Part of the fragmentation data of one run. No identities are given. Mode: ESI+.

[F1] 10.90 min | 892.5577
#mass/charge  norm. int.
403.290  16.0
401.294  29.5
292.228  8.3
185.160  15.4
183.162  100.0
147.185  14.7
74.097  74.7

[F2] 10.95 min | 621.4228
#mass/charge  norm. int.
185.159  11.6
183.162  45.7
147.186  9.7
74.097  100.0

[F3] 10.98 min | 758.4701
#mass/charge  norm. int.
605.424  100.0
477.440  3.1
460.415  3.8
320.187  7.9
283.264  13.5
213.196  20.6
196.170  64.6
89.060  3.0
74.097  15.4

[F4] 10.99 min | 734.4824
#mass/charge  norm. int.
294.226  3.6
185.159  50.2
184.166  3.2
183.162  53.8
147.186  12.8
74.097  100.0

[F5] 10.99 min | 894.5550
#mass/charge  norm. int.
405.288  4.2
403.292  24.0
401.295  13.0
303.323  3.2
294.224  5.6
292.228  6.8
185.159  32.8
183.162  100.0
147.186  16.7
74.097  81.4

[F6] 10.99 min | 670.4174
#mass/charge  norm. int.
517.372  100.0
517.283  3.4
283.263  24.1
183.162  3.1
132.055  7.0
89.060  4.8
74.097  43.6

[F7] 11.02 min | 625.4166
#mass/charge  norm. int.
185.159  30.5
183.162  22.0
171.014  3.2
147.186  9.8
75.100  3.7
74.097  100.0

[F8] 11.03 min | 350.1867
#mass/charge  norm. int.
191.769  3.3
132.055  72.0
96.079  18.6
74.097  100.0
57.071  3.4

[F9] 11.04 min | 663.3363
#mass/charge  norm. int.
663.337  100.0
622.418  1.7
543.387  25.0
488.921  1.5
364.426  1.6
303.322  3.0
243.120  1.6
239.086  3.3
234.967  1.8
227.112  8.7
198.867  1.6
183.163  2.9
142.939  3.0
74.097  31.0

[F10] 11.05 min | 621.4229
#mass/charge  norm. int.
185.159  12.1
183.162  52.5
147.186  9.9
74.097  100.0

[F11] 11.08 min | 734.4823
#mass/charge  norm. int.
294.225  3.6
185.159  43.9
184.166  3.0
183.162  48.6
147.186  14.0
74.097  100.0

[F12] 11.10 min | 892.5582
#mass/charge  norm. int.
403.290  15.1
401.294  23.3
292.229  7.5
185.160  14.4
183.162  100.0
147.186  14.6
74.097  76.2

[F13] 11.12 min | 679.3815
#mass/charge  norm. int.
352.184  6.7
350.187  6.0
303.315  3.8
243.119  4.0
241.120  12.0
205.144  13.5
185.160  6.4
183.162  19.4
147.186  3.6
134.052  22.9
132.055  100.0
96.079  12.8
75.101  3.6
74.097  90.3

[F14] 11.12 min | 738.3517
#mass/charge  norm. int.
447.095  39.9
303.321  5.5
219.176  10.7
185.159  6.6
75.100  3.5
74.097  100.0
57.071  10.9

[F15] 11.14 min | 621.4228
#mass/charge  norm. int.
185.159  12.9
183.162  51.4
147.186  9.1
74.097  100.0

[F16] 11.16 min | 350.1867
#mass/charge  norm. int.
190.938  3.1
132.055  73.7
96.079  12.7
74.097  100.0

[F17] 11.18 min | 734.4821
#mass/charge  norm. int.
294.226  5.2
185.159  52.0
184.165  3.1
183.162  57.9
147.186  13.6
74.097  100.0

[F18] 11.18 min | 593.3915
#mass/charge  norm. int.
517.103  6.7
310.309  19.0
183.163  48.7
172.839  6.1
147.186  8.3
129.069  6.7
116.060  6.0
74.097  100.0
57.071  8.0

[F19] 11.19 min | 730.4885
#mass/charge  norm. int.
292.229  3.1
185.159  15.5
183.162  79.2
147.186  13.3
74.097  100.0

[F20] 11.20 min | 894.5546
#mass/charge  norm. int.
549.721  4.3
544.525  4.4
405.290  6.3
403.290  24.6
401.295  18.3
292.227  6.5
185.159  33.5
183.163  100.0
147.186  13.7
101.082  4.0
74.097  77.8

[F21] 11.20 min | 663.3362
#mass/charge  norm. int.
663.337  100.0
543.385  21.3
495.272  2.0
371.693  2.1
347.968  2.0
327.714  1.9
227.111  5.2
218.831  3.5
218.806  6.6
142.939  4.1
74.097  25.8

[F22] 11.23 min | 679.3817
#mass/charge  norm. int.
484.228  6.1
412.051  5.7
350.183  6.2
303.331  6.7
276.748  5.7
241.122  15.6
207.141  6.0
205.144  11.5
183.162  14.9
145.896  6.1
134.052  11.1
132.055  84.1
131.040  6.4
74.097  100.0

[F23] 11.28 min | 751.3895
#mass/charge  norm. int.
751.387  100.0
631.441  23.3
567.802  4.2
410.872  4.7
220.015  10.0
205.123  3.7
74.097  11.3

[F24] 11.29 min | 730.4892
#mass/charge  norm. int.
703.339  3.7
650.449  10.7
605.419  9.9
577.391  8.2
368.009  3.7
185.160  9.6
183.162  70.0
147.185  11.3
74.097  100.0
57.070  4.1

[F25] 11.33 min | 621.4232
#mass/charge  norm. int.
621.418  14.0
444.720  6.9
429.131  5.0
185.160  9.3
183.162  45.4
171.179  5.7
155.901  5.7
147.186  14.9
140.000  5.2
74.097  100.0

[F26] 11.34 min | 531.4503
#mass/charge  norm. int.
531.449  100.0
499.423  15.2
303.320  2.6
253.749  2.3
250.180  3.9
173.846  2.2
113.062  2.6
78.970  2.3
74.097  5.7
59.049  4.1

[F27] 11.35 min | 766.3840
#mass/charge  norm. int.
485.405  13.2
475.127  67.1
463.073  5.2
457.375  8.4
223.840  7.9
219.174  27.4
80.948  5.0
74.097  100.0
57.071  11.7

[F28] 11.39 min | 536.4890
#mass/charge  norm. int.
303.321  7.5
239.259  5.7
173.927  5.6
90.977  5.0
80.948  20.9
74.097  100.0
65.048  6.8
57.071  11.1

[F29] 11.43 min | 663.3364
#mass/charge  norm. int.
663.338  100.0
543.385  22.8
418.356  1.5
348.331  1.5
303.316  2.1
239.087  2.0
218.029  6.8
80.949  3.0
51.005  1.5

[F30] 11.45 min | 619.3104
#mass/charge  norm. int.
619.307  100.0
499.361  26.6
310.784  1.7
310.256  1.8
265.103  2.1
239.086  3.1
223.848  2.4
183.162  3.9
142.939  4.4
120.970  1.6
85.086  1.7
80.949  1.8
74.097  7.5

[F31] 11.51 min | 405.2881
#mass/charge  norm. int.
394.404  7.2
386.240  6.1
303.339  11.9
273.922  6.1
217.870  30.4
96.050  7.0
82.945  15.2
80.948  8.3
74.097  100.0
68.064  5.6
55.967  5.0

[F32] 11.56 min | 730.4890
#mass/charge  norm. int.
314.253  3.1
220.210  4.9
220.185  7.3
216.923  3.1
185.159  17.3
183.163  76.0
147.186  14.6
80.949  4.5
74.097  100.0

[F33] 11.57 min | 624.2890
#mass/charge  norm. int.
496.377  100.0
303.332  12.0
229.180  5.4
193.122  7.3
183.163  8.8
129.988  8.5
112.100  5.0
74.097  44.3
53.964  4.8

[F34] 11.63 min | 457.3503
#mass/charge  norm. int.
457.354  100.0
396.376  6.8
303.317  10.8
160.078  5.5
74.097  12.5

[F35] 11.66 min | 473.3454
#mass/charge  norm. int.
473.345  100.0
303.331  8.8
226.877  5.0
179.797  5.5
159.205  5.6
143.982  5.6
112.105  5.1
74.097  10.0
66.040  4.8
64.978  7.9
55.927  5.1

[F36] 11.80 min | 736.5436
#mass/charge  norm. int.
551.328  4.9
495.266  11.2
439.203  7.7
383.138  4.7
74.097  100.0
57.071  13.6

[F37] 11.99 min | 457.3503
#mass/charge  norm. int.
457.354  100.0
306.706  5.1
303.319  7.7
218.155  15.0
218.130  12.6
217.872  6.1
144.153  5.2
74.932  6.2
74.097  10.6

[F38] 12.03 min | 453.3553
#mass/charge  norm. int.
453.355  100.0
420.124  5.0
385.180  15.7
303.327  7.2
266.015  5.0
218.214  11.4
218.189  11.4
204.154  4.8
56.057  4.3

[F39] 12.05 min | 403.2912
#mass/charge  norm. int.
320.235  4.4
303.320  6.2
217.205  32.0
183.162  4.9
147.186  5.3
136.923  4.5
129.988  5.2
90.977  6.2
82.945  11.1
80.949  24.7
74.097  100.0
70.040  4.2
61.024  4.0

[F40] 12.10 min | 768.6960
#mass/charge  norm. int.
768.697  100.0
598.109  3.5
513.440  28.1
487.426  24.8
360.368  3.5
107.046  2.9
79.935  2.7
74.097  4.3

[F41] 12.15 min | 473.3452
#mass/charge  norm. int.
473.345  100.0
303.322  8.5
216.962  35.7
134.000  5.1
99.879  4.5
84.988  4.5
74.097  12.8
64.978  5.2
62.890  4.6

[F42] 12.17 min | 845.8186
#mass/charge  norm. int.
491.455  8.4
474.430  5.2
227.212  28.4
216.796  11.1
210.185  100.0
74.097  3.1

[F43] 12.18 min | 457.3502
#mass/charge  norm. int.
457.353  100.0
435.767  6.7
350.216  6.0
233.089  9.6
222.133  14.1
126.089  5.4
120.966  14.1
107.891  5.9
74.940  4.9
74.097  10.4
72.878  5.5

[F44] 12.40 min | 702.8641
#mass/charge  norm. int.
636.249  8.9
611.719  5.7
362.927  8.1
226.952  100.0
158.964  60.5
129.988  28.5
90.977  79.9
80.948  7.0
74.097  5.5
69.972  6.2

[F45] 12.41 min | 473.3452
#mass/charge  norm. int.
473.345  100.0
463.664  6.0
392.480  6.2
303.331  11.4
217.032  33.7
74.097  7.4
64.978  6.0

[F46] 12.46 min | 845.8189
#mass/charge  norm. int.
604.295  3.2
579.781  3.1
491.452  9.7
474.434  6.3
303.331  4.0
228.196  6.8
227.212  22.5
210.185  100.0
74.097  3.9

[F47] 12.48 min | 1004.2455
#mass/charge  norm. int.
1004.245  100.0
303.333  14.6
248.176  5.4
226.949  9.4
216.862  37.4
129.987  10.9
126.835  5.2
80.948  5.0

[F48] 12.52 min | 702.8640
#mass/charge  norm. int.
609.143  6.6
362.924  7.0
303.334  10.6
265.963  9.5
226.952  100.0
217.205  33.6
158.964  60.1
129.988  20.8
90.977  70.1
80.948  10.8
74.097  8.7

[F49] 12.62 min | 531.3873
#mass/charge  norm. int.
531.389  100.0
313.257  5.3
303.330  7.3
217.242  31.7
127.138  4.6
90.977  7.0
59.042  5.5

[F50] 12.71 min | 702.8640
#mass/charge  norm. int.
362.929  6.2
360.947  4.7
303.328  12.6
265.962  6.4
226.952  100.0
223.032  5.3
176.899  5.1
174.050  4.8
158.964  65.9
129.988  19.0
90.977  75.8
80.949  8.9

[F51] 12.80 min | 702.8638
#mass/charge  norm. int.
641.480  3.6
574.646  3.9
362.924  4.8
303.346  5.8
303.311  6.1
226.952  100.0
216.863  26.0
158.964  52.0
152.984  3.7
129.988  11.4
90.977  55.9
80.948  7.1
75.943  3.9
68.007  4.7

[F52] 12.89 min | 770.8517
#mass/charge  norm. int.
525.629  5.6
498.307  4.8
362.929  8.5
303.318  10.1
265.962  7.5
226.952  100.0
158.964  52.7
129.988  15.9
90.977  61.1
80.949  6.9

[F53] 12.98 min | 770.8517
#mass/charge  norm. int.
706.960  5.2
695.004  4.8
620.303  5.3
440.359  5.3
362.927  11.6
304.971  5.3
303.321  14.5
265.961  5.7
226.952  100.0
158.964  61.4
129.988  17.9
90.977  73.6
80.949  8.1
74.096  4.6

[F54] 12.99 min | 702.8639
#mass/charge  norm. int.
362.927  5.7
234.273  3.7
226.952  100.0
226.927  4.4
210.906  3.0
158.964  62.4
156.174  3.6
129.988  18.9
125.000  3.1
90.977  61.4
89.060  4.5
80.948  6.6

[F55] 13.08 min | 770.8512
#mass/charge  norm. int.
547.143  3.8
399.138  4.3
395.381  3.9
362.927  11.6
304.974  4.8
303.337  11.1
303.300  4.8
226.952  100.0
220.137  4.4
158.985  3.5
158.964  50.4
129.988  13.0
100.996  3.6
90.977  58.3

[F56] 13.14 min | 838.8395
#mass/charge  norm. int.
404.766  6.2
362.926  12.1
265.961  10.1
226.951  100.0
216.921  6.4
209.228  4.7
158.964  48.2
129.987  11.5
90.977  39.4
74.097  5.3
73.959  4.9

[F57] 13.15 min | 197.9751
#mass/charge  norm. int.
142.159  33.6
129.988  69.2
96.081  4.3
90.977  10.1
85.998  15.1
62.982  100.0

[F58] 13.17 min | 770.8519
#mass/charge  norm. int.
640.501  5.7
362.925  11.3
303.337  5.1
265.963  5.1
226.952  100.0
219.780  13.5
217.821  4.8
158.964  71.4
129.988  11.8
90.977  65.4
89.091  4.9

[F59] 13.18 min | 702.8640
#mass/charge  norm. int.
384.699  3.2
303.334  8.7
226.952  100.0
158.964  60.5
129.988  12.6
124.830  3.1
90.977  75.7
80.949  4.6

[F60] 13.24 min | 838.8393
#mass/charge  norm. int.
362.926  20.6
347.331  6.6
346.101  5.6
303.329  8.8
265.962  8.7
255.932  6.1
226.952  100.0
217.085  35.4
158.964  46.9
158.845  5.6
129.988  13.3
90.977  47.9
80.949  5.8
74.097  6.1

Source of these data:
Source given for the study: environmental samples
Acquired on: Q Exactive HF
Preparation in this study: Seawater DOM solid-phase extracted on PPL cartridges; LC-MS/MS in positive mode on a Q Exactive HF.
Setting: incubation experiment E2
Extract: PPL solid-phase extraction
Material: seawater dissolved organic matter
Method: LC-MS/MS positive mode, Q Exactive HF
Title: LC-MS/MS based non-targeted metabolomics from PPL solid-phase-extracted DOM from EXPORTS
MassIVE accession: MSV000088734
